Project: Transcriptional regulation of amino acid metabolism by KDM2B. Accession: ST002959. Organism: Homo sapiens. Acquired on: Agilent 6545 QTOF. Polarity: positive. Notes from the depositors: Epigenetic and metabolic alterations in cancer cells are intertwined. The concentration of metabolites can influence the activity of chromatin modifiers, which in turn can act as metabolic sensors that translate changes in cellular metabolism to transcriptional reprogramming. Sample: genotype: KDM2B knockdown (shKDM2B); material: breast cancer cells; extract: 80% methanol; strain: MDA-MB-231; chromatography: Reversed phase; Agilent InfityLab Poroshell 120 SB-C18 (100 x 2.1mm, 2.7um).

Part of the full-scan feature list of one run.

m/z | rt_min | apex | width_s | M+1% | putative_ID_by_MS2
157.133 | 5.90 | 1.8e6 | 64 | - |
114.091 | 5.96 | 7.8e6 | 5 | - | C6H12NO+
180.065 | 5.97 | 1.5e6 | 4 | - | C9H10NO3+
335.105 | 6.10 | 1.6e6 | 5 | 20 |
442.147 | 6.22 | 2.2e6 | 4 | 20 | folic acid, C19H19N7O6 [M+H]+
300.201 | 6.24 | 1.7e6 | 6 | 14 | C12H26O7 [M+NH4]+
653.306 | 6.28 | 1.7e6 | 4 | 59 |
234.133 | 6.33 | 6.0e6 | 4 | 10 |
454.247 | 6.39 | 3.8e6 | 4 | 46 |
133.079 | 6.46 | 1.6e6 | 11 | - |
265.154 | 6.52 | 1.8e6 | 4 | 15 |
194.081 | 6.61 | 3.9e6 | 4 | 10 | C10H11NO3 [M+H]+
239.138 | 6.61 | 1.6e6 | 5 | 13 | C12H19N2O3+
318.190 | 6.82 | 1.6e6 | 29 | - |
344.227 | 6.83 | 4.2e6 | 8 | 14 | C14H30O8 [M+NH4]+
149.117 | 6.89 | 4.1e6 | 6 | 7 |
194.174 | 6.89 | 1.8e6 | 6 | 10 |
113.096 | 6.90 | 2.7e6 | 7 | - |
149.117 | 7.05 | 1.7e6 | 5 | 6 |
245.185 | 7.24 | 3.7e6 | 4 | 15 |
388.254 | 7.37 | 6.5e6 | 5 | 18 |
335.105 | 7.77 | 4.6e7 | 4 | 18 | Penicillin G, C16H18N2O4S [M+H]+
432.280 | 7.82 | 6.3e6 | 5 | 19 |
279.169 | 7.98 | 4.4e6 | 5 | 17 | C15H23N2O3+
204.136 | 8.06 | 2.9e6 | 4 | 22 |
407.264 | 8.06 | 2.8e6 | 4 | 21 |
111.117 | 8.09 | 1.2e7 | 5 | 10 | C8H15+
129.127 | 8.09 | 1.9e6 | 5 | - |
192.196 | 8.09 | 1.6e6 | 4 | - |
394.178 | 8.11 | 1.8e6 | 4 | 22 |
476.307 | 8.22 | 4.9e6 | 5 | 22 |
393.173 | 8.42 | 7.1e7 | 5 | 20 | Sparfloxacin, C19H22F2N4O3 [M+H]+
520.331 | 8.58 | 2.9e6 | 4 | 25 | undecaethylene glycol, C22H46O12 [M+NH4]+
381.100 | 8.66 | 1.9e6 | 5 | 38 |
185.164 | 8.67 | 4.5e6 | 11 | 11 |
163.133 | 8.90 | 2.0e7 | 5 | 9 |
180.159 | 8.90 | 8.6e6 | 5 | 8 |
208.190 | 8.90 | 4.2e6 | 5 | 10 |
117.091 | 8.90 | 3.9e6 | 5 | - |
564.358 | 8.90 | 1.9e6 | 4 | 26 | C24H54NO13+
185.164 | 8.95 | 4.7e6 | 8 | 10 |
109.101 | 9.07 | 1.1e8 | 5 | 9 | C8H13+
127.112 | 9.07 | 2.4e7 | 5 | 9 | C8H15O+
145.122 | 9.07 | 2.3e7 | 5 | 9 | C8H17O2+
234.187 | 9.07 | 2.9e6 | 6 | 10 |
245.047 | 9.07 | 2.8e6 | 5 | 10 |
162.149 | 9.07 | 2.8e6 | 5 | - | C8H20NO2+
381.111 | 9.23 | 1.7e6 | 5 | 16 |
444.281 | 9.26 | 1.8e6 | 5 | 22 | C20H38N5O6+
353.117 | 9.37 | 1.4e7 | 5 | 18 |
199.180 | 9.39 | 4.5e6 | 7 | 13 | C11H23N2O+
309.126 | 9.40 | 1.3e7 | 7 | 15 |
163.133 | 9.47 | 6.2e6 | 5 | 9 |
208.190 | 9.47 | 1.9e6 | 5 | 13 |
180.159 | 9.47 | 1.6e6 | 5 | - |
353.117 | 9.56 | 2.0e7 | 5 | 18 |
254.102 | 9.59 | 1.9e6 | 4 | 13 |
218.211 | 9.59 | 1.6e6 | 5 | - | C12H28NO2+
191.127 | 9.68 | 3.4e6 | 5 | 10 |
101.060 | 9.68 | 1.7e6 | 5 | - |
236.185 | 9.68 | 1.7e6 | 5 | 11 |
199.180 | 9.72 | 2.7e7 | 7 | 12 | C11H23N2O+
337.259 | 9.74 | 2.0e6 | 5 | 18 |
292.202 | 9.74 | 1.8e6 | 5 | 16 |
572.314 | 9.81 | 3.4e6 | 4 | 26 | C22H46N5O12+
335.105 | 9.82 | 2.0e6 | 5 | 15 | C16H19N2O4S+
355.063 | 9.83 | 2.3e7 | 4 | 21 |
171.149 | 9.83 | 6.8e6 | 427 | 9 | C9H19N2O+
199.180 | 10.07 | 1.1e7 | 7 | 12 | C11H23N2O+
456.125 | 10.08 | 2.3e7 | 5 | 23 |
163.075 | 10.14 | 1.5e6 | 6 | 11 |
169.133 | 10.23 | 7.3e6 | 10 | - |
783.406 | 10.47 | 1.5e6 | 5 | 137 |
367.132 | 10.72 | 2.1e6 | 5 | 18 |
456.126 | 10.86 | 2.4e7 | 5 | 22 |
335.105 | 10.88 | 3.5e6 | 5 | 18 | Penicillin G, C16H18N2O4S [M+H]+
380.164 | 10.88 | 1.9e6 | 5 | 23 |
219.047 | 10.89 | 1.6e6 | 7 | 14 |
236.074 | 10.91 | 2.8e6 | 6 | 12 |
264.105 | 10.91 | 1.7e6 | 6 | 14 |
679.436 | 10.95 | 1.5e6 | 5 | 39 |
367.132 | 10.99 | 2.9e6 | 5 | 18 |
179.106 | 11.13 | 1.7e6 | 6 | 13 | C11H15O2+
213.196 | 11.22 | 5.9e6 | 5 | 14 | C12H25N2O+
161.153 | 11.33 | 3.0e6 | 5 | 9 | C9H21O2+
143.143 | 11.33 | 2.1e6 | 5 | 10 |
223.144 | 11.38 | 1.9e6 | 6 | 16 |
679.437 | 11.43 | 1.8e7 | 5 | 38 |
340.222 | 11.43 | 8.5e6 | 5 | 36 |
227.211 | 11.50 | 1.5e6 | 6 | - |
213.196 | 11.54 | 1.9e6 | 5 | - |
134.104 | 11.65 | 1.5e6 | 93 | - |
133.101 | 11.68 | 1.3e7 | 101 | - | C10H13+
230.175 | 11.81 | 6.8e6 | 4 | 13 | C12H24NO3+
212.164 | 11.81 | 2.8e6 | 5 | - |
275.232 | 11.81 | 2.3e6 | 5 | - |
300.277 | 11.82 | 3.3e6 | 7 | 38 |
170.096 | 11.88 | 3.5e6 | 69 | - |
88.076 | 11.92 | 7.3e6 | 539 | 5 |
175.090 | 11.92 | 2.2e6 | 223 | 8 |
163.111 | 11.96 | 1.2e7 | 5 | 12 |
227.211 | 12.12 | 4.7e6 | 6 | 13 | C13H27N2O+
191.164 | 12.13 | 1.5e6 | 6 | - |
216.195 | 12.14 | 2.6e6 | 5 | 13 | C12H26NO2+
223.096 | 12.21 | 6.3e6 | 4 | 13 |
177.054 | 12.21 | 4.8e6 | 5 | - |
268.153 | 12.21 | 2.9e6 | 5 | 16 |
182.985 | 12.24 | 2.8e6 | 298 | - |
251.127 | 12.24 | 1.4e6 | 5 | - |
227.211 | 12.26 | 6.9e6 | 6 | 14 | C13H27N2O+
241.227 | 12.27 | 4.4e6 | 5 | 14 | C14H29N2O+
268.153 | 12.58 | 9.2e6 | 5 | 15 |
296.185 | 12.58 | 2.8e6 | 5 | 17 |
241.227 | 12.62 | 1.8e7 | 5 | 15 | C14H29N2O+
127.979 | 12.62 | 2.3e6 | 478 | - |
197.164 | 12.66 | 1.8e6 | 7 | 11 |
272.185 | 12.66 | 1.7e6 | 5 | 15 |
158.154 | 12.73 | 6.6e7 | 6 | 10 | C9H20NO+
837.531 | 12.73 | 2.1e7 | 4 | 45 |
419.269 | 12.73 | 1.3e7 | 5 | 46 |
203.211 | 12.73 | 3.5e6 | 5 | 11 |
179.106 | 12.77 | 3.6e6 | 5 | - |
244.190 | 12.80 | 1.1e8 | 5 | 15 |
330.136 | 12.80 | 2.1e6 | 5 | 20 |
226.180 | 12.81 | 3.8e7 | 5 | 14 | C13H24NO2+
289.248 | 12.81 | 2.5e7 | 6 | 16 |
258.205 | 12.81 | 4.9e6 | 4 | 17 |
198.185 | 12.81 | 2.1e6 | 5 | - |
266.172 | 12.81 | 2.0e6 | 5 | 13 | C13H25NNaO3+
228.195 | 12.98 | 7.8e6 | 5 | 13 |
412.261 | 12.98 | 2.9e6 | 3 | 38 |
273.253 | 12.98 | 1.7e6 | 4 | 14 |
441.797 | 13.01 | 4.0e6 | 4 | 48 |
430.259 | 13.01 | 2.3e6 | 5 | 45 |
419.269 | 13.02 | 1.6e8 | 5 | 46 |
837.531 | 13.02 | 7.6e7 | 5 | 43 |
477.378 | 13.07 | 2.0e6 | 6 | 26 |
393.286 | 13.08 | 2.7e8 | 5 | 23 |
376.259 | 13.08 | 1.1e8 | 5 | 21 |
768.539 | 13.08 | 2.7e7 | 4 | 48 |
449.348 | 13.08 | 8.9e6 | 7 | 24 |
408.285 | 13.08 | 4.9e6 | 5 | 23 |
751.509 | 13.08 | 3.8e6 | 4 | 48 |
463.327 | 13.08 | 3.2e6 | 6 | 29 |
398.240 | 13.08 | 1.5e6 | 5 | 26 |
421.317 | 13.09 | 1.1e8 | 6 | 26 |
796.568 | 13.09 | 3.1e6 | 5 | 51 |
451.327 | 13.10 | 8.3e6 | 7 | 29 |
241.227 | 13.16 | 3.3e6 | 10 | 16 |
219.159 | 13.18 | 1.7e6 | 5 | 12 |
223.063 | 13.32 | 2.9e6 | 26 | - |
427.267 | 13.37 | 1.5e6 | 5 | 38 |
211.180 | 13.38 | 3.2e6 | 6 | 12 |
149.012 | 13.57 | 3.5e6 | 475 | - |
356.243 | 13.57 | 2.2e6 | 4 | 18 |
311.184 | 13.58 | 1.1e7 | 4 | 18 |
211.180 | 13.67 | 4.4e6 | 7 | 12 | C12H23N2O+
411.271 | 13.69 | 4.7e6 | 4 | 46 |
295.190 | 13.74 | 3.3e6 | 5 | 18 |
463.294 | 13.84 | 3.3e6 | 4 | 48 |
195.101 | 13.85 | 1.1e7 | 4 | 12 |
167.070 | 13.85 | 1.7e6 | 4 | 8 |
274.273 | 13.87 | 6.0e6 | 6 | 17 |
260.185 | 13.88 | 1.9e6 | 5 | 12 | C13H26NO4+
294.227 | 13.96 | 2.7e6 | 4 | 13 |
149.059 | 14.03 | 2.7e7 | 5 | 9 |
360.180 | 14.03 | 1.3e7 | 5 | 21 |
528.667 | 14.03 | 2.5e6 | 5 | 88 |
105.034 | 14.03 | 1.6e6 | 4 | 9 |
792.495 | 14.03 | 1.6e6 | 6 | 97 |
332.149 | 14.04 | 4.4e7 | 4 | 20 | C18H18O5 [M+NH4]+
315.122 | 14.04 | 2.1e7 | 4 | 18 |
241.227 | 14.04 | 2.4e6 | 5 | 14 | C14H29N2O+
305.221 | 14.05 | 3.0e6 | 4 | 18 |
785.490 | 14.05 | 1.6e6 | 6 | 89 |
230.247 | 14.06 | 2.1e6 | 5 | 14 |
290.268 | 14.07 | 1.6e6 | 5 | 18 | C16H36NO3+
262.201 | 14.07 | 1.5e6 | 4 | 14 | C13H28NO4+
172.169 | 14.12 | 2.3e6 | 5 | 12 |
200.237 | 14.13 | 1.5e6 | 4 | 14 |
258.206 | 14.16 | 7.5e6 | 4 | 15 |
251.127 | 14.16 | 1.7e6 | 4 | 16 |
432.238 | 14.18 | 1.3e7 | 4 | 26 |
415.211 | 14.18 | 3.9e6 | 4 | 26 |
460.268 | 14.18 | 3.1e6 | 4 | 30 |
230.248 | 14.26 | 2.5e7 | 5 | 15 |
283.274 | 14.31 | 1.6e6 | 6 | 19 |
149.012 | 14.32 | 3.6e6 | 85 | - |
269.258 | 14.32 | 1.6e6 | 12 | - |
293.174 | 14.38 | 5.2e6 | 4 | 19 | C17H25O4+
291.101 | 14.47 | 1.8e6 | 4 | 19 |
325.200 | 14.47 | 1.7e6 | 4 | 20 |
133.079 | 14.48 | 1.8e6 | 104 | - |
269.258 | 14.54 | 1.7e6 | 6 | - |
228.195 | 14.60 | 1.3e7 | 6 | 13 | C13H26NO2+
242.211 | 14.60 | 4.6e6 | 5 | - |
304.299 | 14.68 | 8.0e6 | 4 | 24 |
271.132 | 14.72 | 1.7e6 | 4 | 17 |
294.206 | 14.72 | 1.5e6 | 5 | - |
343.294 | 14.93 | 3.3e6 | 4 | 20 | C19H39N2O3+
